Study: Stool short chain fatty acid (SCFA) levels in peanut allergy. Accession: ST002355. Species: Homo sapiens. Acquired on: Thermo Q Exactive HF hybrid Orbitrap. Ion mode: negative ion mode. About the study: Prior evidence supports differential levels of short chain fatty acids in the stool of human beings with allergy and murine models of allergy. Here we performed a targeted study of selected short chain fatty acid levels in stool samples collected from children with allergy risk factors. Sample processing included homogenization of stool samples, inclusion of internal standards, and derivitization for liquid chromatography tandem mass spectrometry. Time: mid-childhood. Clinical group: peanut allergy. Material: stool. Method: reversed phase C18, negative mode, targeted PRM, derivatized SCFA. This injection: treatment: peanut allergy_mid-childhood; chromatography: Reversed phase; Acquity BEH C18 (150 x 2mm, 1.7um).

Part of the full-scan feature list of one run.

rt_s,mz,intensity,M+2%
531,381.143,4.2e4,-
531,255.110,3.7e4,-
531,313.142,3.3e4,-
531,171.040,4.0e4,-
531,185.058,3.7e4,-
531,325.185,3.4e4,-
532,150.030,4.5e4,-
532,241.050,4.4e4,-
532,221.087,3.6e4,-
532,218.057,3.5e4,-
532,350.148,2.8e4,-
532,369.143,4.5e4,-
532,199.082,3.8e4,-
532,225.055,3.3e4,-
533,212.983,3.5e4,-
533,189.061,3.5e4,-
533,242.116,3.4e4,-
533,178.977,3.3e4,-
533,194.924,3.9e4,-
534,291.085,3.4e4,-
534,318.121,4.5e4,-
534,213.063,4.2e4,-
534,182.093,4.0e4,-
534,259.131,3.6e4,-
535,232.915,3.5e4,-
535,195.977,3.2e4,-
536,311.101,4.7e4,-
536,229.120,3.8e4,-
536,315.133,3.6e4,-
536,238.110,4.7e4,-
536,326.101,4.7e4,-
536,200.083,4.3e4,-
536,243.063,4.2e4,-
536,254.069,4.1e4,-
536,345.132,4.1e4,-
536,199.083,4.0e4,-
536,168.056,3.5e4,-
537,198.067,4.8e4,-
537,281.090,4.7e4,-
537,185.058,4.6e4,-
537,352.128,4.5e4,-
537,280.132,4.4e4,-
537,352.117,4.4e4,-
537,319.106,4.3e4,-
537,218.057,4.3e4,-
537,308.100,4.3e4,-
537,202.081,4.2e4,-
537,281.127,4.1e4,-
537,347.138,4.0e4,-
537,263.115,3.9e4,-
537,212.983,3.7e4,-
537,279.121,4.4e4,-
538,290.101,4.5e4,-
538,175.051,4.1e4,-
539,285.909,3.4e4,-
539,163.098,4.0e4,-
539,344.112,3.7e4,-
539,258.916,2.8e4,-
540,282.121,3.4e4,-
540,233.931,4.5e4,-
540,184.915,4.4e4,-
540,303.914,4.2e4,-
540,310.117,4.7e4,-
540,273.074,3.9e4,-
541,231.063,4.8e4,-
541,318.121,4.6e4,-
541,319.106,4.6e4,-
541,175.051,4.4e4,-
541,170.035,4.4e4,-
541,240.074,3.3e4,-
542,234.088,4.0e4,-
542,212.983,3.8e4,-
542,296.100,3.8e4,-
543,337.153,4.5e4,-
543,160.087,3.5e4,-
543,172.072,4.5e4,-
543,360.143,4.3e4,-
543,311.101,4.3e4,-
543,291.085,4.1e4,-
543,350.148,3.9e4,-
543,193.061,3.5e4,-
543,277.009,4.7e4,-
543,344.148,4.5e4,-
543,244.103,3.5e4,-
543,241.050,3.2e4,-
544,344.112,4.8e4,-
544,233.115,4.8e4,-
544,229.092,4.8e4,-
544,189.061,4.8e4,-
544,290.116,4.7e4,-
544,305.137,4.6e4,-
544,199.082,4.5e4,-
544,299.101,4.4e4,-
544,259.131,4.4e4,-
544,229.109,4.4e4,-
544,221.087,4.2e4,-
544,370.127,4.2e4,-
544,185.067,3.9e4,-
544,334.117,3.9e4,-
544,324.133,3.9e4,-
544,171.040,3.3e4,-
545,175.959,3.9e4,-
545,233.931,3.5e4,-
545,182.093,4.5e4,-
546,194.924,4.0e4,-
546,225.897,4.4e4,-
547,285.909,4.1e4,-
547,310.931,3.8e4,-
548,176.022,4.3e4,-
549,259.131,4.8e4,-
549,329.137,4.7e4,-
549,380.159,4.5e4,-
549,347.138,4.4e4,-
549,322.142,4.4e4,-
549,231.063,4.3e4,-
549,356.148,4.2e4,-
549,161.065,4.1e4,-
549,354.144,4.0e4,-
549,341.112,3.9e4,-
549,332.112,4.6e4,-
550,199.083,4.8e4,-
550,311.101,4.8e4,-
550,280.132,4.7e4,-
550,156.077,4.6e4,-
550,202.082,4.3e4,-
550,229.109,4.2e4,-
550,281.127,4.2e4,-
550,349.117,4.1e4,-
550,229.120,4.6e4,-
550,188.023,4.0e4,-
550,262.085,4.4e4,-
550,225.055,3.7e4,-
550,345.132,4.5e4,-
550,200.082,3.9e4,-
551,279.121,4.0e4,-
551,182.093,4.6e4,-
551,208.092,3.2e4,-
551,266.080,4.4e4,-
551,241.050,4.1e4,-
551,230.087,3.9e4,-
552,180.088,4.4e4,-
552,281.089,4.1e4,-
552,308.100,4.8e4,-
552,268.121,4.1e4,-
553,175.959,4.0e4,-
553,242.116,3.7e4,-
554,199.082,4.2e4,-
554,364.128,3.8e4,-
554,225.897,4.5e4,-
555,363.133,4.5e4,-
555,185.067,3.6e4,-
555,229.120,4.1e4,-
555,196.083,3.8e4,-
556,244.103,4.4e4,-
556,218.057,4.2e4,-
556,299.101,4.1e4,-
556,334.117,3.8e4,-
556,281.127,3.8e4,-
556,335.111,3.6e4,-
556,251.090,4.2e4,-
556,230.078,4.1e4,-
556,200.082,3.8e4,-
556,171.040,3.6e4,-
556,247.001,3.7e4,-
557,318.121,4.6e4,-
557,221.087,3.5e4,-
558,315.133,3.9e4,-
558,229.092,4.3e4,-
558,213.063,4.3e4,-
559,349.117,4.3e4,-
559,203.939,4.2e4,-
560,322.142,3.8e4,-
560,290.101,3.7e4,-
560,381.143,4.6e4,-
560,285.122,4.1e4,-
560,292.132,3.5e4,-
561,175.959,3.8e4,-
562,392.159,4.3e4,-
562,188.067,4.5e4,-
562,170.035,4.4e4,-
562,319.106,4.7e4,-
563,310.931,4.7e4,-
563,251.068,4.6e4,-
563,263.115,4.6e4,-
564,255.110,4.8e4,-
564,341.112,4.8e4,-
564,343.137,4.3e4,-
566,156.077,4.8e4,-
566,198.067,4.5e4,-
566,363.133,4.8e4,-
568,176.022,4.0e4,-
569,160.087,4.6e4,-
569,230.078,3.7e4,-
569,281.127,4.6e4,-
571,247.103,4.0e4,-
571,159.978,4.8e4,-
572,343.116,4.4e4,-
572,188.023,3.7e4,-
572,299.101,4.8e4,-
572,332.112,4.7e4,-
572,176.022,4.4e4,-
572,310.117,4.8e4,-
575,156.077,4.3e4,-
575,233.984,4.6e4,-
580,161.065,4.7e4,-
580,384.046,4.4e4,-
581,277.009,4.5e4,-
582,233.985,4.8e4,-
583,198.067,4.7e4,-
584,340.128,4.5e4,-
585,242.087,4.7e4,-
586,161.056,4.5e4,-
588,160.087,4.4e4,-
589,360.143,3.9e4,-
589,313.142,4.5e4,-
591,214.092,3.8e4,-
591,199.083,4.7e4,-
591,194.047,4.6e4,-
592,231.063,4.7e4,-
592,159.978,4.4e4,-
593,301.117,4.3e4,-
593,329.112,4.2e4,-
594,161.056,4.7e4,-
594,349.127,4.4e4,-
595,360.133,4.6e4,-
595,167.093,4.4e4,-
596,203.105,4.3e4,-
598,227.057,4.8e4,-
599,319.106,4.7e4,-
600,392.159,4.7e4,-
600,334.117,4.4e4,-
601,291.085,4.5e4,-
602,213.063,4.3e4,-
604,380.159,4.7e4,-
605,159.978,4.7e4,-
605,164.947,4.2e4,-
606,227.057,4.2e4,-
607,185.066,4.5e4,-
607,151.025,4.2e4,-
608,154.025,4.5e4,-
608,273.074,4.8e4,-
608,340.153,4.6e4,-
611,202.081,4.7e4,-
612,302.126,4.5e4,-
612,239.094,4.4e4,-
612,175.051,4.3e4,-
613,263.079,4.7e4,-
613,360.133,4.6e4,-
615,317.127,4.8e4,-
616,174.086,4.8e4,-
620,302.126,4.3e4,-
622,317.127,4.8e4,-
622,202.039,4.5e4,-
624,313.142,4.6e4,-
624,321.132,4.7e4,-
625,279.121,4.6e4,-
626,159.978,4.8e4,-
626,151.025,4.7e4,-
626,221.087,4.7e4,-
626,240.074,4.5e4,-
631,233.154,4.5e4,-
645,184.028,4.4e4,-
647,363.143,4.2e4,-
649,277.084,4.7e4,-
649,194.047,4.7e4,-
651,175.081,4.5e4,-
652,332.111,4.5e4,-
654,167.093,4.6e4,-
655,274.131,4.7e4,-
